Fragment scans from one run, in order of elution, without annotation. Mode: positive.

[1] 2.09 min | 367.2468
112.0862, 21
126.1015, 64
135.0905, 105
140.0818, 18
164.0703, 92
181.0972, 35
188.0686, 23
229.0982, 26
230.1644, 42
256.2132, 29
263.2036, 20
277.6932, 20
286.2059, 355
286.7059, 115
287.2091, 30
332.1126, 29
337.7222, 33
349.1436, 19
350.2150, 21
358.7328, 30
365.1046, 17
367.2457, 999

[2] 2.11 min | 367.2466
95.0600, 110
112.0856, 270
115.0848, 179
122.0593, 119
126.1016, 278
135.0908, 280
164.0703, 305
175.1190, 125
181.0968, 175
188.0722, 196
202.0852, 86
225.1703, 117
230.1644, 158
239.1855, 108
253.1635, 114
256.2134, 171
284.2070, 150
286.2059, 728
286.7082, 207
287.2058, 106
288.2017, 93
367.2461, 999

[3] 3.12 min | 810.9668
110.0593, 38
111.0432, 32
126.0544, 185
128.0705, 242
138.0541, 490
139.0573, 42
146.0805, 75
168.0659, 198
170.0814, 693
171.0845, 80
186.0761, 65
188.0917, 999
189.0948, 79
200.0554, 47
204.0871, 124
218.0658, 188
236.0760, 47
405.1512, 87
421.1456, 155
423.1591, 49
608.2289, 165
609.2321, 49

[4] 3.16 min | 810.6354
96.0430, 34
111.0426, 41
126.0540, 196
128.0700, 245
138.0543, 457
139.0575, 33
146.0808, 75
168.0658, 202
170.0811, 618
171.0846, 58
186.0762, 52
188.0918, 999
189.0947, 82
200.0550, 63
204.0866, 117
218.0659, 196
236.0760, 49
405.1498, 80
421.1459, 143
423.1603, 62
608.2298, 157
609.2321, 55

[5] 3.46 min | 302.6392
98.0587, 284
104.0518, 769
105.0692, 491
112.0859, 332
128.1061, 999
129.1005, 259
130.0475, 664
133.0302, 255
147.1115, 262
148.0600, 939
155.0826, 316
183.1478, 476
195.0923, 571
207.0912, 259
212.0379, 319
223.9431, 364
228.1250, 399
229.0635, 827
249.1376, 294
250.1525, 597
285.1253, 747
289.1642, 348

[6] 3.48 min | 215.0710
96.0784, 235
98.0577, 999
103.0535, 230
107.0732, 260
113.9638, 270
114.0896, 509
116.0022, 220
117.0571, 265
118.0283, 255
120.0798, 220
127.0858, 235
128.0502, 240
129.0687, 210
131.0753, 215
132.0788, 235
138.1257, 240
149.0830, 235
154.0717, 230
157.0775, 220
191.0824, 485
211.1446, 315
213.0616, 255

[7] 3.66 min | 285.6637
98.0597, 68
103.0529, 76
105.0686, 61
107.0584, 140
110.0595, 59
116.0698, 63
116.1066, 65
120.0796, 134
129.1005, 139
133.0297, 63
134.0254, 122
140.1041, 59
141.1106, 60
146.0598, 59
149.1067, 212
157.0863, 83
173.0700, 133
177.1021, 999
192.0896, 75
193.0971, 89
211.1446, 124
267.1278, 69

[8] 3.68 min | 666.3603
133.0607, 57
199.1443, 59
200.1027, 41
227.1399, 203
298.1754, 143
426.2321, 40
542.2828, 33
544.7823, 34
591.8248, 41
592.3214, 54
627.3434, 68
635.8549, 179
636.3560, 105
636.8575, 59
649.3356, 62
649.8383, 31
650.3391, 31
657.8497, 999
658.3505, 777
658.8522, 258
659.3528, 104
666.3613, 248

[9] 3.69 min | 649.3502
133.0608, 65
199.1443, 60
227.1391, 218
298.1769, 82
461.7455, 28
525.2785, 46
527.7798, 32
574.8115, 46
610.3314, 37
618.8430, 151
619.3430, 79
620.3445, 29
632.3231, 51
632.8304, 52
640.8391, 999
641.3402, 661
641.8397, 242
642.3420, 82
645.3042, 30
645.3514, 28
646.3127, 64
649.3541, 189

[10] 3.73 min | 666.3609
101.0696, 43
133.0594, 60
199.1443, 42
200.1025, 41
227.1393, 176
228.1436, 27
298.1763, 160
299.1802, 25
426.2354, 39
545.2870, 29
591.8218, 69
635.8522, 112
636.3560, 102
636.8574, 58
649.3386, 75
649.8389, 59
657.8498, 999
658.3510, 599
658.8526, 297
659.3506, 80
659.8555, 34
666.3626, 236

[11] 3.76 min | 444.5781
100.0746, 324
101.0681, 154
128.0698, 134
133.0598, 599
135.0909, 127
143.1176, 209
156.1003, 118
199.1441, 377
200.1029, 216
227.1390, 999
228.1413, 183
298.1764, 299
364.1974, 178
390.8756, 144
396.8826, 564
397.2177, 284
402.2244, 159
421.7642, 166
432.9005, 602
433.2330, 389
438.9030, 410
439.2378, 493

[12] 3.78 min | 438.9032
120.0761, 148
133.0603, 361
156.1008, 257
227.1397, 148
245.1485, 166
267.1313, 345
277.1268, 161
300.1414, 152
308.1567, 999
309.1365, 801
316.6646, 179
361.1096, 225
401.1878, 238
421.7608, 393
424.1880, 170
432.8986, 154
435.1796, 266
435.2205, 259
436.1800, 220
436.2031, 254
437.1917, 302
437.2482, 186

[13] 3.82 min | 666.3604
101.0693, 43
133.0602, 48
199.1441, 34
200.1029, 29
227.1389, 177
228.1414, 22
298.1762, 122
299.1776, 28
426.2330, 23
506.7731, 24
542.2883, 37
591.8254, 39
635.8550, 182
636.3563, 119
636.8576, 42
649.3360, 57
649.8403, 26
657.8490, 999
658.3508, 695
658.8521, 247
659.3527, 78
666.3624, 240

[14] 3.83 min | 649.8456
101.0695, 56
133.0598, 127
199.1433, 82
200.1039, 44
227.1390, 303
228.1429, 41
298.1764, 168
426.2332, 45
528.2678, 54
575.3066, 61
618.8453, 142
619.3395, 213
619.8420, 118
620.3423, 46
632.3287, 75
632.8252, 60
640.8395, 866
641.3363, 999
641.8353, 502
642.3352, 157
642.8355, 53
649.8491, 320

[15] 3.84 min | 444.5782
100.0743, 330
101.0712, 96
128.0706, 91
133.0603, 429
135.0911, 179
143.1166, 120
171.1113, 179
183.0764, 95
199.1444, 357
200.1032, 250
227.1390, 999
298.1754, 230
364.1957, 186
390.8759, 90
396.8821, 600
397.2169, 178
402.2227, 133
421.7615, 157
432.8997, 475
433.2329, 438
438.9034, 625
439.2377, 256

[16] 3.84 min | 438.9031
128.1055, 110
130.0854, 83
174.1123, 66
213.0869, 71
227.1405, 174
266.0993, 80
267.1314, 999
294.1038, 67
300.1403, 93
308.1570, 109
308.1762, 74
421.7607, 416
422.2670, 129
432.9036, 74
434.2344, 72
434.8873, 121
435.1805, 189
435.2267, 159
435.8798, 105
437.1604, 72
437.2109, 147
437.2466, 102

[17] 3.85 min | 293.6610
97.9904, 225
104.0515, 635
114.0902, 266
120.0795, 799
126.1013, 362
128.1071, 496
133.0314, 250
134.0264, 670
136.0742, 278
150.0553, 299
151.0364, 233
162.0948, 450
166.0867, 260
192.0984, 367
193.1340, 999
201.0558, 238
229.0964, 228
230.0695, 306
230.1379, 293
276.1425, 427
278.1620, 453
290.1695, 475

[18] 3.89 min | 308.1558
95.0570, 143
110.0674, 210
112.0208, 173
112.0858, 229
120.0808, 322
126.1028, 169
128.0612, 280
131.9745, 326
132.0650, 999
132.1010, 187
133.0305, 215
134.0957, 247
136.9736, 143
141.9693, 412
148.9711, 146
158.0954, 219
161.0425, 146
179.0733, 180
181.0879, 257
184.0428, 159
265.1291, 208
293.1508, 262

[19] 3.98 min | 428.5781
104.0510, 192
112.0867, 133
116.0691, 370
120.0792, 502
126.1017, 140
128.1054, 448
129.1026, 205
133.0315, 149
162.0889, 130
166.0849, 155
171.1123, 164
175.1177, 164
181.0973, 129
183.0767, 131
198.0904, 229
203.9786, 137
242.1042, 182
263.1379, 141
264.1227, 999
265.1296, 215
341.1494, 479
389.1697, 537

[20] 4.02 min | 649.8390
101.0705, 39
133.0602, 61
199.1439, 43
200.1030, 49
227.1387, 244
298.1768, 146
525.7698, 36
528.2646, 44
562.2901, 38
575.3068, 63
575.8039, 35
619.3362, 160
619.8398, 126
620.3420, 48
632.3270, 41
632.8152, 45
640.8391, 166
641.3323, 999
641.8318, 537
642.3339, 157
642.8366, 76
649.8445, 323

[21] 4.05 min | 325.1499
95.0586, 999
100.0737, 380
102.0540, 505
104.0518, 929
108.0440, 406
110.0591, 728
112.0838, 545
115.0843, 410
120.0800, 728
122.0958, 512
124.1115, 406
126.1014, 487
130.0075, 468
130.0495, 399
133.0316, 410
136.0741, 468
150.0909, 651
152.9480, 531
158.0600, 384
161.1067, 490
226.1665, 538
245.1864, 461

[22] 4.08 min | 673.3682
101.0691, 37
133.0599, 58
199.1442, 24
200.1037, 42
213.1611, 30
227.1385, 80
241.1545, 110
298.1772, 45
312.1914, 64
598.8303, 37
634.3493, 22
642.8629, 150
643.3634, 95
643.8661, 53
656.3467, 52
656.8452, 45
664.8569, 999
665.3588, 742
665.8597, 267
666.3594, 89
666.8586, 26
673.3696, 253

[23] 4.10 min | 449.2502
100.0744, 330
114.0902, 313
133.0601, 850
135.0908, 417
200.1034, 450
201.1234, 637
213.1589, 554
227.1397, 784
241.1548, 999
333.2214, 786
365.2295, 631
365.7305, 341
371.1745, 428
396.8812, 549
401.2196, 754
434.2424, 362
437.9067, 475
438.2369, 370
443.9077, 650
445.2360, 702
445.7327, 345
447.2788, 478

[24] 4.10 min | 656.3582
101.0693, 30
133.0593, 72
199.1447, 28
213.1594, 28
227.1395, 95
241.1550, 102
298.1758, 58
312.1920, 56
527.7711, 29
581.8204, 40
617.3428, 33
625.8516, 193
626.3530, 118
626.8514, 59
639.3331, 67
639.8330, 60
640.3380, 26
647.8477, 999
648.3480, 750
648.8485, 311
649.3494, 72
656.3615, 265

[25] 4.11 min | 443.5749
104.0520, 100
120.0798, 96
122.0261, 117
128.1070, 107
156.1010, 136
201.1233, 442
229.1181, 128
271.1057, 128
279.1698, 140
287.0192, 246
333.2210, 999
333.7232, 229
353.2058, 89
357.1794, 236
369.1864, 87
385.7117, 308
386.2138, 181
387.1959, 191
405.2010, 181
423.2114, 128
440.2396, 93
441.2225, 161

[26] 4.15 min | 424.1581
104.0513, 79
116.0694, 137
118.0294, 46
120.0792, 196
128.1062, 999
129.1051, 65
134.0260, 605
135.0296, 48
136.0420, 684
148.0757, 68
156.1013, 374
157.1055, 50
174.1109, 51
181.0959, 68
198.0921, 70
215.1381, 62
254.1012, 107
263.1393, 59
264.1231, 232
341.1487, 132
389.1713, 148
407.1833, 47

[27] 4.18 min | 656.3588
101.0702, 43
133.0600, 85
213.1589, 35
227.1387, 112
241.1545, 215
298.1761, 71
312.1915, 102
581.8192, 45
582.3159, 48
617.3386, 33
617.8345, 36
625.8519, 168
626.3507, 173
626.8486, 94
639.3349, 52
639.8326, 42
647.8478, 999
648.3444, 907
648.8450, 501
649.3437, 121
649.8433, 51
656.3589, 273

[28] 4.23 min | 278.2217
100.0747, 105
114.0907, 999
115.0924, 100
120.0799, 332
121.0834, 57
130.0650, 58
131.0485, 114
131.1299, 96
134.0251, 99
134.9565, 51
142.0854, 531
185.1642, 276
192.0938, 135
193.1348, 54
196.0929, 86
197.1298, 67
203.0859, 97
205.0998, 64
213.1648, 198
220.0880, 451
221.0938, 70
230.1969, 568

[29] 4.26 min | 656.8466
101.0693, 47
133.0596, 96
200.1035, 41
213.1601, 41
227.1384, 82
241.1543, 225
298.1765, 61
312.1914, 97
528.2679, 49
582.3118, 52
582.8141, 37
617.8322, 37
626.3450, 167
626.8475, 115
627.3446, 56
640.3287, 53
647.8492, 88
648.3400, 999
648.8406, 603
649.3414, 229
649.8439, 55
656.8533, 389

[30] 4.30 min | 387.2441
95.0592, 84
112.0858, 217
115.0858, 161
126.1016, 386
140.0808, 82
146.0594, 88
154.0972, 86
158.0600, 190
175.0863, 646
204.0653, 324
221.0922, 200
230.1651, 139
239.1858, 172
253.1656, 119
256.2129, 154
283.2238, 82
284.2083, 94
286.2059, 999
286.7073, 303
288.2044, 88
301.2339, 86
387.2430, 857

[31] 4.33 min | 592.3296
211.1429, 237
229.1562, 124
270.1444, 177
312.1927, 136
377.0212, 122
378.1923, 122
387.2440, 601
387.7475, 136
388.2422, 145
408.1758, 134
427.2592, 150
469.7145, 136
475.1950, 999
475.6973, 670
483.7085, 221
484.2067, 129
518.2383, 200
521.2571, 170
574.2563, 122
583.8182, 260
584.8216, 180
592.3224, 191

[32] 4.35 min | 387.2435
112.0857, 17
115.0849, 11
126.1014, 23
136.9736, 12
158.0607, 10
175.0868, 84
204.0657, 36
221.0919, 45
230.1651, 30
239.1866, 14
256.2138, 15
263.2025, 14
277.2007, 10
284.2090, 12
286.2060, 314
286.7069, 102
287.2088, 17
301.2343, 9
357.7191, 11
370.2161, 19
378.7291, 15
387.2430, 999

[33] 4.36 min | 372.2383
112.0858, 26
115.0857, 20
126.1017, 56
130.0642, 15
140.0808, 13
146.0592, 13
159.0915, 81
188.0707, 94
205.0970, 42
221.1579, 16
230.1647, 40
239.1861, 23
253.1660, 20
256.2127, 25
279.1976, 418
279.6991, 114
280.2006, 18
284.2079, 20
301.2347, 21
342.7139, 21
363.7250, 17
372.2374, 999

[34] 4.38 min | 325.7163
98.0587, 135
104.0515, 782
116.0698, 317
120.0801, 43
129.1013, 974
130.1044, 57
133.0307, 233
146.0627, 399
150.0576, 452
152.9461, 44
169.1334, 503
170.1359, 51
174.0577, 68
183.1494, 52
197.1279, 192
211.1445, 53
226.1550, 999
227.1582, 112
244.1652, 134
249.1304, 238
269.1736, 452
270.1443, 54

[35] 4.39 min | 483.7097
120.0801, 195
141.1007, 115
150.0589, 151
155.0809, 134
158.0619, 134
160.0750, 214
173.0928, 114
211.1448, 138
261.1206, 115
269.1738, 150
310.2133, 145
325.7162, 170
372.2384, 764
372.7380, 380
387.2428, 138
396.1923, 144
444.2097, 188
475.1958, 999
475.6985, 476
476.2016, 136
477.2624, 121
480.2336, 208

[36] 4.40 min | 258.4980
112.0856, 296
115.0854, 290
126.1023, 392
130.0647, 400
132.0435, 345
134.9551, 124
146.0595, 464
154.0965, 118
157.0744, 133
158.0605, 279
159.0914, 127
162.0563, 143
175.0862, 999
182.0966, 132
188.1506, 300
204.0669, 131
221.0921, 283
221.1596, 326
240.1027, 302
243.1626, 263
256.1968, 110
256.2113, 151

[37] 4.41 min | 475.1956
129.1029, 119
133.0597, 97
150.0567, 196
166.0520, 106
183.1497, 438
184.1533, 138
211.1449, 519
212.1464, 136
261.1461, 115
279.1915, 115
358.1961, 663
359.2013, 282
372.2375, 955
372.7390, 418
373.2419, 278
396.1910, 154
455.2542, 143
459.2759, 97
471.2797, 999
472.2849, 757
473.1942, 120
473.2836, 196

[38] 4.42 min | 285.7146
100.1108, 999
101.1141, 111
104.0523, 91
112.0854, 92
114.0541, 122
114.0912, 379
128.0710, 116
130.0642, 111
133.0307, 105
142.0854, 173
149.0702, 127
149.1049, 94
150.0561, 100
188.0699, 91
193.0868, 90
211.1442, 193
221.0918, 158
227.1178, 135
230.1979, 175
238.1446, 87
271.1056, 115
284.1741, 116

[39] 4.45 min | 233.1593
112.0851, 929
115.0844, 231
120.0797, 818
126.1016, 329
129.1004, 354
130.0639, 223
130.0973, 233
132.1009, 238
136.1100, 266
157.1070, 191
159.0918, 397
162.1241, 648
173.0432, 377
173.0821, 208
177.1386, 387
187.0865, 294
188.0901, 193
188.1512, 372
194.1636, 243
214.1360, 342
220.1451, 999
225.1702, 211

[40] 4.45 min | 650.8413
101.0700, 42
133.0599, 100
199.1438, 53
227.1387, 213
228.1412, 33
298.1763, 120
372.2377, 66
372.7408, 40
426.2330, 42
526.7672, 32
529.2641, 36
576.3027, 38
620.3366, 177
620.8367, 100
621.3367, 61
633.8170, 42
642.3307, 999
642.8310, 745
643.3307, 313
643.8329, 119
644.3322, 32
650.8433, 253

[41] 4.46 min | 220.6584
103.0528, 354
104.0524, 428
105.0703, 328
107.0473, 418
108.0665, 560
119.0491, 391
120.0398, 407
120.0804, 386
123.0933, 412
129.0421, 301
130.0645, 370
131.0487, 999
132.0804, 360
134.9558, 449
135.0915, 317
136.0751, 391
142.0331, 370
148.0746, 581
177.1378, 597
191.0852, 597
194.1160, 344
205.1368, 349

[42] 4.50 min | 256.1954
95.0590, 250
109.0750, 145
112.0873, 368
115.0850, 329
126.1024, 493
130.0641, 999
132.0442, 472
132.0787, 200
134.9561, 230
146.0597, 378
157.0747, 339
158.0602, 676
159.0891, 222
175.0861, 645
188.1495, 329
191.0806, 175
193.1329, 157
203.0811, 163
221.0915, 239
221.1609, 184
225.1711, 144
236.1407, 231

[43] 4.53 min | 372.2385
112.0859, 42
115.0855, 21
157.1081, 24
159.0913, 90
183.1492, 25
188.0706, 96
205.0969, 35
214.1436, 38
223.1570, 36
225.1712, 42
242.1973, 23
253.1664, 34
270.1923, 33
271.1852, 21
279.1981, 373
279.6990, 109
280.2001, 19
288.2027, 17
342.7131, 39
363.7243, 61
364.2269, 23
372.2376, 999

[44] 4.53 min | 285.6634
114.0544, 34
114.0904, 155
120.0798, 999
121.0831, 122
130.0638, 38
142.0856, 41
149.0585, 31
156.1015, 67
158.0588, 25
159.0913, 27
162.0913, 349
163.0957, 40
166.0862, 483
167.0889, 39
185.1289, 80
188.0723, 34
190.0860, 44
208.0976, 136
221.0898, 26
230.1963, 36
253.1650, 26
270.1935, 24

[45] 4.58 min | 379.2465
112.0858, 25
115.0856, 19
126.1017, 47
140.0811, 13
159.0917, 69
188.0706, 89
205.0971, 34
221.1582, 13
230.1650, 40
239.1866, 24
253.1657, 19
256.2131, 25
263.2031, 15
277.6933, 12
284.2080, 21
286.2056, 341
286.7071, 105
287.2085, 17
301.2346, 19
349.7213, 20
370.7323, 18
379.2454, 999

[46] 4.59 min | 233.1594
112.0862, 362
114.1015, 78
115.0861, 170
118.0639, 72
120.0801, 178
126.1016, 245
130.0643, 302
132.0810, 394
146.0605, 138
157.1077, 121
158.0835, 162
159.0918, 999
170.0604, 84
173.0413, 102
174.1364, 107
183.1490, 140
185.1036, 97
188.0710, 299
188.1501, 147
189.0914, 78
217.0870, 82
225.1708, 146

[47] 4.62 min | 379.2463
112.0858, 22
115.0854, 17
126.1016, 42
140.0810, 12
159.0916, 61
188.0705, 79
205.0970, 33
221.1578, 12
230.1649, 36
239.1867, 22
253.1658, 17
256.2130, 23
263.2026, 14
284.2082, 19
286.2056, 318
286.7070, 95
287.2083, 17
301.2345, 17
349.7214, 20
362.2195, 12
370.7322, 18
379.2455, 999

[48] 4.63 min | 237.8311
98.0582, 64
112.0858, 325
115.0855, 184
118.0637, 63
126.1017, 135
130.0648, 470
132.0800, 346
142.0646, 98
144.0798, 95
146.0589, 249
157.1082, 363
158.0842, 107
159.0917, 999
160.0947, 135
170.0598, 191
174.1349, 133
183.1491, 96
188.0706, 574
188.1507, 102
189.0732, 72
225.1704, 216
237.8313, 273

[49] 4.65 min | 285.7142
112.0855, 196
114.0537, 149
114.0899, 120
115.0853, 155
120.0797, 247
126.1020, 263
130.0649, 205
144.0787, 100
151.0385, 191
159.0920, 191
188.0699, 214
188.1506, 113
211.1456, 121
237.8321, 214
239.1872, 128
253.1651, 121
256.1879, 132
256.2120, 139
263.2017, 144
265.1165, 87
270.1917, 99
285.7136, 999

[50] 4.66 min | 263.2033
97.0758, 90
101.0219, 91
103.0527, 161
112.0858, 322
115.0856, 346
120.0796, 999
126.1018, 222
130.0645, 421
131.0488, 583
132.0802, 115
138.0662, 127
146.0592, 321
159.0916, 183
166.0865, 88
170.0603, 159
188.0708, 237
188.1512, 191
202.0849, 185
222.1606, 90
239.1861, 127
256.2134, 151
263.2035, 243

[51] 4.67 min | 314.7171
114.0903, 72
115.0852, 72
126.1017, 145
130.0639, 125
146.0592, 95
159.0918, 124
188.0706, 492
188.1492, 69
189.0750, 85
205.0977, 211
221.1585, 82
237.8306, 118
238.1654, 66
253.1652, 163
256.2120, 71
263.2022, 99
277.2004, 79
284.2068, 73
285.1920, 66
286.2062, 101
301.2334, 71
314.7167, 999

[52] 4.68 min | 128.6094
95.0516, 115
96.9802, 197
102.0443, 235
103.0522, 999
104.0565, 147
105.0463, 109
105.0809, 87
106.0705, 169
107.0107, 65
109.0736, 115
112.0730, 98
112.9584, 120
117.0568, 76
117.0691, 202
118.0597, 136
126.1027, 131
127.0519, 104

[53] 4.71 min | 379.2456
112.0857, 20
115.0854, 14
126.1017, 36
159.0915, 52
188.0705, 69
205.0971, 29
221.1581, 11
230.1648, 31
239.1864, 17
253.1657, 13
256.2128, 20
263.2025, 12
277.6930, 11
284.2080, 16
286.2056, 304
286.7071, 90
287.2080, 15
301.2345, 14
349.7214, 18
362.2191, 12
370.7322, 17
379.2452, 999

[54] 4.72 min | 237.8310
97.0747, 80
103.0530, 133
105.0688, 103
112.0859, 326
114.1011, 85
115.0855, 254
120.0799, 999
121.0829, 103
126.1021, 376
130.0968, 109
131.0494, 79
132.0791, 90
154.0968, 81
157.1081, 74
159.0912, 270
166.0857, 150
188.1506, 481
221.1597, 207
222.1598, 73
225.1706, 134
229.1713, 79
237.8320, 120

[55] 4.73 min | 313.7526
114.0902, 999
115.0933, 65
142.0854, 896
143.0889, 67
150.1290, 61
171.1489, 53
185.1645, 191
186.1682, 22
188.1756, 252
189.1785, 25
196.1332, 87
213.1596, 420
214.1630, 49
220.1676, 60
227.1754, 43
301.2596, 108
313.7521, 87

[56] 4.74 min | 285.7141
112.0855, 432
114.0534, 483
115.0855, 265
120.0802, 655
126.1019, 253
130.0643, 609
132.0792, 243
146.0587, 223
151.0377, 609
159.0931, 789
170.0594, 208
188.0706, 999
205.0974, 270
211.1438, 268
221.0913, 240
225.1696, 258
229.1482, 175
237.8295, 319
239.1504, 577
253.1680, 177
256.1797, 262
285.7135, 560

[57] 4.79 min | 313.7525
100.0743, 26
114.0902, 999
115.0936, 59
142.0855, 982
143.0888, 83
150.1293, 61
171.1492, 67
185.1645, 231
188.1755, 302
189.1787, 32
196.1331, 105
213.1596, 478
214.1627, 58
220.1674, 75
227.1753, 62
301.2594, 130
302.2624, 25
305.2384, 30
313.7518, 147

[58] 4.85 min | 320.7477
105.0686, 238
114.0915, 772
120.0778, 263
128.0701, 503
129.0994, 256
130.0637, 404
131.0482, 289
133.0312, 291
142.0852, 999
146.0600, 217
151.0388, 284
152.9461, 355
157.1310, 276
159.0929, 327
170.0806, 299
185.1281, 570
188.0702, 874
205.0976, 250
214.0715, 258
245.1265, 268
253.1656, 248
298.2123, 294

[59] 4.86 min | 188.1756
103.0521, 216
105.0680, 444
106.0636, 185
114.0906, 352
115.0016, 145
115.0532, 999
116.9677, 158
117.0565, 251
117.9333, 163
118.9410, 229
119.0676, 198
119.9480, 163
120.0781, 312
128.0622, 255
128.9366, 154
131.0493, 145
142.0634, 295
143.0720, 260
144.0795, 682
144.1138, 167
145.0871, 194
155.0586, 172

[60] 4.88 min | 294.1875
112.0858, 280
115.0856, 115
130.0645, 350
132.0798, 113
140.0811, 66
146.0591, 267
157.1083, 144
159.0916, 422
170.0600, 98
183.1495, 121
185.1032, 270
188.0704, 879
189.0737, 143
205.0972, 278
211.1446, 105
225.1711, 329
242.1980, 76
253.1656, 999
254.1686, 137
270.1923, 387
271.1831, 252
288.2028, 172

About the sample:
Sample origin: Photorhabdus or Xenorhabdus
MS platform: impact
Preparation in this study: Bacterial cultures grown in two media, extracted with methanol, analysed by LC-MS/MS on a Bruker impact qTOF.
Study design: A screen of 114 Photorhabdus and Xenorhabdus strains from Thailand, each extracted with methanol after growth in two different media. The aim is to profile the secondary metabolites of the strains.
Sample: material: bacterial culture extract; method: Bruker impact qTOF LC-MS/MS; extract: methanol
Project: PhotoXeno Thai screen
Tags: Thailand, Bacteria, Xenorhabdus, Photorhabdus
